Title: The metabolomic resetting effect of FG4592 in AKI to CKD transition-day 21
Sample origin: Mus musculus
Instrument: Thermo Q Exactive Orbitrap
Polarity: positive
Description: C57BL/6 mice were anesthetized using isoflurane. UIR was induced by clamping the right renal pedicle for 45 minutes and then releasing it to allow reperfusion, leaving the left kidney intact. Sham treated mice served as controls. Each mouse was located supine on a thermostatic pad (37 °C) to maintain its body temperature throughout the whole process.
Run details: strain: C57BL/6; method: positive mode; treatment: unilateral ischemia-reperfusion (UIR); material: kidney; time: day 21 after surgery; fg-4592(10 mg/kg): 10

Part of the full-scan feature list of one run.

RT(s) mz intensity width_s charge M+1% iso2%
403 199.2 5.3e5 8 - - -
403 322.0 5.2e5 7 - - -
403 195.1 4.7e5 5 - - -
403 133.1 3.6e5 7 - - -
403 222.1 3.6e5 61 - - -
403 172.1 3.5e5 12 - - -
404 159.1 3.8e6 5 - - -
404 144.1 2.3e6 5 - - -
404 116.1 1.7e6 52 - - -
404 137.0 1.3e6 4 - - -
404 114.1 8.8e5 38 - - -
404 119.1 7.5e5 7 - - -
404 786.2 7.2e5 8 1 50 -
404 143.1 4.3e5 7 - - -
404 91.1 4.3e5 4 - - -
404 186.1 3.5e5 8 - - -
405 137.0 3.6e6 27 - - -
405 119.1 2.7e6 4 1 10 -
405 200.1 2.3e6 4 - - -
405 241.1 1.7e6 6 - - -
405 141.0 1.7e6 4 - - -
405 127.0 1.5e6 10 - - -
405 276.2 1.1e6 9 - - -
405 243.1 8.6e5 7 - - -
405 391.3 8.2e5 75 - - -
405 348.1 6.5e5 12 - - -
405 221.1 5.7e5 56 - - -
405 174.1 4.9e5 6 - - -
405 117.1 4.6e5 9 - - -
405 99.1 3.7e5 38 - - -
405 237.2 3.5e5 15 1 24 -
405 193.1 3.2e5 10 - - -
405 165.0 2.6e5 13 - - -
405 197.1 2.3e5 15 - - -
405 195.1 2.2e5 27 - - -
407 144.1 8.7e5 27 - - -
407 146.1 6.0e5 8 - - -
407 439.1 4.8e5 12 - - -
407 702.4 4.7e5 5 - - -
407 132.1 4.3e5 21 - - -
407 119.1 3.9e5 43 - - -
407 756.2 3.7e5 5 - - -
407 329.0 3.7e5 5 - - -
407 702.3 3.4e5 8 - - -
407 660.6 3.3e5 7 - - -
407 168.1 2.5e5 23 - - -
407 110.5 2.3e5 38 - - -
407 152.1 2.3e5 18 - - -
407 338.1 2.2e5 7 - - -
409 828.4 1.5e6 8 - - -
409 828.6 9.5e5 8 - - -
409 732.9 8.6e5 6 - - -
409 733.2 8.5e5 8 - - -
409 679.1 7.6e5 8 - - -
409 733.1 7.4e5 8 - - -
409 733.4 6.3e5 6 - - -
409 621.1 5.7e5 9 1 39 -
409 679.2 5.6e5 8 - - -
409 242.2 5.6e5 6 - - -
409 114.1 4.7e5 48 - - -
409 660.8 4.4e5 6 - - -
409 733.5 4.3e5 5 - - -
409 792.4 3.7e5 6 - - -
409 854.9 3.6e5 8 - - -
409 792.6 3.6e5 6 - - -
409 660.7 3.5e5 6 - - -
409 732.8 3.4e5 6 - - -
409 578.5 3.2e5 5 - - -
409 855.3 3.2e5 6 - - -
409 770.8 3.0e5 6 - - -
409 578.4 2.9e5 6 - - -
409 678.8 2.8e5 9 - - -
409 146.1 2.7e5 15 - - -
409 125.1 2.4e5 29 - - -
409 137.1 2.4e5 23 - - -
409 641.4 2.3e5 6 - - -
409 172.2 2.2e5 11 - - -
410 709.9 3.9e6 6 1 4 -
410 710.1 3.4e6 8 1 5 -
410 709.8 2.7e6 8 1 6 -
410 710.2 2.5e6 8 - - -
410 828.3 2.0e6 6 - - -
410 828.1 1.8e6 8 1 12 -
410 621.4 1.7e6 6 - - -
410 710.4 1.6e6 8 - - -
410 621.3 1.5e6 8 - - -
410 127.0 1.3e6 17 - - -
410 827.9 1.3e6 8 1 17 -
410 621.2 1.2e6 6 1 19 -
410 709.6 1.2e6 6 1 13 -
410 621.6 1.1e6 6 - - -
410 262.1 1.0e6 8 - - -
410 710.5 9.1e5 8 - - -
410 678.9 6.9e5 8 1 33 -
410 621.7 6.6e5 6 - - -
410 679.4 5.7e5 6 - - -
410 792.1 5.2e5 6 - - -
410 791.9 5.0e5 6 - - -
410 827.8 4.9e5 8 1 45 -
410 828.8 4.9e5 6 - - -
410 792.2 4.3e5 9 - - -
410 621.8 3.9e5 8 - - -
410 594.4 3.7e5 8 - - -
410 710.6 3.6e5 8 - - -
410 208.0 3.0e5 5 - - -
410 661.1 2.8e5 11 - - -
410 179.1 2.8e5 11 - - -
410 140.1 2.6e5 8 - - -
410 770.9 2.5e5 9 - - -
412 114.1 1.5e6 16 - - -
412 585.4 1.2e6 8 - - -
412 188.1 1.2e6 8 - - -
412 151.0 4.9e5 6 - - -
412 607.1 4.8e5 8 - - -
412 363.2 3.3e5 5 - - -
412 187.1 2.9e5 37 - - -
412 99.1 2.5e5 6 - - -
412 319.1 2.2e5 9 - - -
412 174.1 2.2e5 6 - - -
413 574.5 2.6e6 5 - - -
413 574.7 2.1e6 5 - - -
413 574.3 1.6e6 5 - - -
413 574.9 1.3e6 5 - - -
413 264.2 9.2e5 5 - - -
413 197.1 6.1e5 6 1 20 -
413 281.1 6.0e5 6 - - -
413 130.1 5.8e5 35 - - -
413 283.2 5.0e5 8 - - -
413 144.1 4.6e5 6 - - -
413 527.4 3.6e5 5 - - -
415 316.2 2.8e6 5 - - -
415 171.1 1.7e6 13 - - -
415 288.0 3.5e5 5 - - -
415 217.2 3.2e5 18 - - -
415 286.2 2.3e5 8 - - -
415 735.1 2.2e5 6 - - -
416 112.0 2.2e5 11 - - -
418 83.1 3.3e6 17 - - -
418 102.1 1.8e6 9 - - -
418 116.1 1.7e6 16 - - -
418 263.7 1.3e6 6 - - -
418 263.9 8.8e5 6 - - -
418 144.1 8.6e5 11 - - -
418 593.9 8.1e5 6 - - -
418 225.1 5.8e5 6 - - -
418 594.1 5.8e5 6 - - -
418 526.4 4.4e5 11 - - -
418 351.2 4.0e5 13 - - -
418 138.1 3.9e5 27 - - -
418 305.1 3.3e5 8 - - -
418 128.1 3.3e5 13 - - -
418 526.9 2.8e5 9 - - -
420 158.1 2.0e6 6 1 4 19
420 244.2 1.5e6 5 - - -
420 136.1 6.8e5 34 - - -
420 489.6 2.1e5 8 - - -
421 158.1 8.8e5 23 1 9 -
421 281.1 7.6e5 6 1 9 -
421 231.2 4.9e5 8 - - -
421 129.1 4.7e5 14 - - -
421 791.6 3.6e5 8 - - -
421 152.1 3.4e5 14 - - -
421 155.1 2.8e5 9 - - -
421 169.1 2.1e5 6 - - -
423 190.0 4.2e6 8 1 10 11
423 777.9 2.4e6 5 1 28 -
423 778.1 2.1e6 5 - - -
423 759.0 1.8e6 6 - - -
423 759.2 1.5e6 6 - - -
423 758.8 1.4e6 6 1 41 -
423 778.4 1.3e6 5 - - -
423 290.2 1.0e6 6 - - -
423 759.4 8.9e5 6 - - -
423 948.5 8.8e5 5 - - -
423 301.1 7.5e5 38 - - -
423 758.6 5.1e5 9 - - -
423 585.0 2.4e5 8 - - -
424 137.0 3.5e6 12 - - -
424 83.1 3.2e6 6 - - -
424 171.1 1.9e6 15 - - -
424 90.1 1.2e6 38 - - -
424 102.1 8.3e5 6 1 13 -
424 224.1 6.6e5 8 1 12 -
424 188.1 2.8e5 29 - - -
424 237.2 2.5e5 12 - - -
424 141.1 2.2e5 19 - - -
426 199.2 6.4e5 20 - - -
426 181.1 6.0e5 6 - - -
426 316.2 5.0e5 9 - - -
426 129.1 3.9e5 5 - - -
426 222.1 3.4e5 14 - - -
426 165.1 3.0e5 5 - - -
426 169.1 2.3e5 9 - - -
427 114.1 3.8e6 9 1 7 -
427 181.1 1.0e6 6 - - -
427 411.2 6.5e5 5 - - -
427 172.1 5.2e5 6 - - -
427 111.1 5.2e5 12 - - -
427 150.1 4.9e5 52 - - -
427 167.0 4.5e5 31 - - -
427 346.2 4.3e5 5 - - -
427 154.1 4.2e5 6 - - -
427 325.2 3.2e5 27 - - -
427 128.1 3.2e5 6 - - -
427 112.0 2.6e5 23 - - -
427 99.5 2.6e5 34 - - -
429 102.1 1.7e6 12 1 7 -
429 251.0 1.4e6 5 1 11 -
429 457.1 1.4e6 6 1 18 -
429 120.1 1.2e6 9 1 9 11
429 145.0 9.2e5 19 - - -
429 187.1 2.7e5 14 - - -
429 174.1 2.1e5 16 - - -
430 180.1 1.8e6 6 - - -
430 431.0 1.2e6 5 - - -
430 538.5 1.1e6 5 - - -
430 538.8 1.1e6 5 - - -
430 111.1 7.2e5 17 - - -
430 144.1 3.5e5 8 - - -
430 148.0 2.3e5 9 - - -
430 110.5 2.1e5 8 - - -
432 254.1 1.6e6 5 1 10 -
432 120.1 1.0e6 12 1 11 -
432 431.4 9.1e5 6 - - -
432 199.2 7.9e5 27 - - -
432 224.1 7.3e5 11 - - -
432 344.2 6.9e5 9 - - -
432 151.1 4.7e5 14 - - -
432 155.2 3.5e5 12 - - -
432 129.1 3.4e5 43 - - -
432 139.0 3.0e5 16 - - -
432 208.1 2.8e5 9 - - -
432 185.1 2.1e5 12 - - -
434 280.2 3.5e6 75 - - -
434 160.1 2.9e6 6 1 6 -
434 384.7 1.4e6 6 - - -
434 129.1 5.1e5 26 - - -
434 167.1 2.6e5 17 - - -
434 288.7 2.6e5 6 - - -
435 224.1 7.5e5 12 - - -
435 140.1 5.2e5 8 - - -
435 130.1 4.7e5 6 - - -
435 275.1 4.3e5 6 - - -
435 137.1 2.1e5 32 - - -
435 172.2 2.1e5 16 - - -
437 410.1 3.1e6 8 1 16 8
437 300.2 1.5e6 5 - - -
437 599.4 9.1e5 6 - - -
437 144.1 9.1e5 14 - - -
437 128.1 8.3e5 11 - - -
437 300.7 4.9e5 6 - - -
437 131.1 2.8e5 6 - - -
437 187.1 2.5e5 8 - - -
437 178.1 2.3e5 8 - - -
438 126.1 5.7e5 12 - - -
438 90.5 3.7e5 15 - - -
438 265.2 2.8e5 8 - - -
440 83.1 3.5e6 20 - - -
440 222.1 1.8e6 6 1 23 -
440 202.2 6.4e5 5 - - -
440 174.1 5.8e5 6 - - -
440 184.1 4.0e5 6 - - -
440 152.1 2.2e5 20 - - -
441 110.0 2.2e6 99 - - -
441 171.1 1.9e6 6 1 19 -
441 117.1 1.0e6 6 - - -
441 294.9 1.0e6 6 - - -
441 234.1 9.2e5 4 - - -
441 107.1 5.3e5 9 - - -
441 295.2 5.1e5 9 - - -
441 99.0 3.5e5 248 - - -
441 129.1 3.5e5 29 - - -
441 187.1 3.0e5 36 - - -
441 185.1 2.5e5 8 - - -
441 99.1 2.4e5 28 - - -
443 137.0 3.3e6 20 - - -
443 123.1 1.3e6 6 - - -
443 224.1 7.5e5 6 - - -
443 208.1 7.1e5 8 - - -
443 162.1 5.7e5 6 1 16 -
443 268.2 4.7e5 17 - - -
443 197.1 2.4e5 7 - - -
444 113.0 1.8e6 42 - - -
444 234.1 5.8e5 6 - - -
444 216.1 4.5e5 6 - - -
444 539.3 4.1e5 6 - - -
444 146.0 3.6e5 9 - - -
444 204.1 2.5e5 9 - - -
444 120.1 2.4e5 13 - - -
446 217.1 1.7e6 6 - - -
446 123.1 1.5e6 80 - - -
446 145.9 1.3e6 7 1 8 12
446 245.1 7.8e5 6 - - -
446 114.1 4.4e5 57 - - -
446 204.1 2.4e5 7 - - -
447 137.0 3.4e6 6 - - -
447 205.1 2.0e6 32 - - -
447 171.1 2.0e6 7 1 11 23
447 187.0 1.9e6 9 - - -
447 324.2 1.5e6 89 - - -
447 127.0 1.2e6 38 - - -
447 128.1 9.0e5 38 - - -
447 223.2 8.5e5 6 - - -
447 194.1 7.4e5 15 1 15 14
447 174.1 3.8e5 30 - - -
447 256.2 2.6e5 7 - - -
447 174.1 2.6e5 21 - - -
447 287.1 2.4e5 161 - - -
447 163.0 2.3e5 99 - - -
449 132.1 4.3e6 13 - - -
449 83.1 4.1e6 20 - - -
449 189.0 3.2e6 6 1 11 4
449 187.0 3.2e6 9 - - -
449 210.9 2.1e6 7 - - -
449 144.1 1.7e6 7 - - -
449 116.1 1.5e6 10 - - -
449 144.1 9.0e5 18 - - -
449 230.0 6.8e5 9 1 14 -
449 232.0 6.1e5 9 - - -
449 347.1 5.6e5 4 - - -
449 186.1 4.8e5 7 - - -
449 195.0 3.8e5 9 - - -
449 192.0 2.9e5 9 - - -
449 237.2 2.8e5 27 - - -
449 135.0 2.6e5 6 - - -
449 214.0 2.6e5 10 - - -
449 213.0 2.1e5 6 - - -
450 294.9 3.3e6 6 - - -
450 295.2 1.9e6 9 - - -
450 441.8 1.9e6 5 - - -
450 442.3 1.0e6 9 - - -
450 366.2 9.9e5 6 - - -
450 565.6 9.9e5 5 - - -
450 136.1 7.7e5 7 - - -
450 143.0 6.0e5 371 - - -
450 223.1 5.6e5 15 - - -
450 239.1 4.9e5 5 - - -
450 882.6 4.3e5 7 - - -
450 346.2 3.3e5 15 - - -
450 389.2 3.1e5 7 - - -
450 140.1 2.8e5 119 - - -
450 157.0 2.5e5 12 - - -
450 154.0 2.4e5 9 - - -
450 110.5 2.3e5 12 - - -
452 137.0 3.1e6 8 - - -
452 599.4 2.8e6 6 1 33 -
452 300.7 2.5e6 6 - - -
452 171.1 1.9e6 7 - - -
452 113.0 1.7e6 6 - - -
452 160.1 1.6e6 5 - - -
452 126.1 6.1e5 12 - - -
452 107.1 4.9e5 6 - - -
452 295.5 4.5e5 6 - - -
452 284.2 4.4e5 8 - - -
452 211.1 3.7e5 7 - - -
452 115.0 3.1e5 11 - - -
452 284.5 2.3e5 8 - - -
452 850.5 2.2e5 6 - - -
452 182.1 2.1e5 30 - - -
453 266.1 2.0e6 8 - - -
453 190.0 1.7e6 15 1 20 15
453 444.1 1.5e6 8 1 21 -
453 200.0 1.1e6 164 - - -
453 160.1 6.5e5 11 - - -
453 169.1 2.2e5 8 - - -
453 125.1 2.1e5 27 - - -
455 174.0 2.7e6 9 1 5 4
455 102.1 1.9e6 17 1 7 -
455 150.0 1.7e6 22 - - -
455 199.2 7.1e5 29 - - -
455 84.1 3.8e5 35 - - -
455 164.1 3.4e5 6 - - -
455 117.1 2.1e5 9 - - -
456 146.1 3.1e5 14 - - -
456 133.1 2.9e5 6 - - -
458 134.1 3.6e6 6 1 9 -
458 263.1 1.3e6 11 - - -
458 124.0 7.0e5 328 - - -
458 147.0 6.7e5 6 - - -
458 111.1 6.5e5 12 - - -
458 151.1 4.5e5 5 - - -
458 138.1 3.8e5 8 - - -
458 222.1 2.8e5 9 - - -
458 285.1 2.7e5 8 - - -
458 217.2 2.4e5 17 - - -
459 147.0 3.7e5 9 - - -
459 174.1 2.7e5 6 - - -
461 129.1 5.5e5 9 - - -
461 90.5 3.4e5 20 - - -
462 289.2 1.9e6 6 - - -
462 136.1 7.8e5 6 - - -
462 172.0 7.3e5 5 - - -
462 194.1 6.7e5 28 - - -
462 229.1 5.1e5 5 1 15 -
462 245.2 3.4e5 5 - - -
462 169.1 2.5e5 17 - - -
462 264.1 2.5e5 8 - - -
464 190.1 1.4e6 8 - - -
464 110.5 2.3e5 14 - - -
466 226.1 3.9e6 5 1 13 3
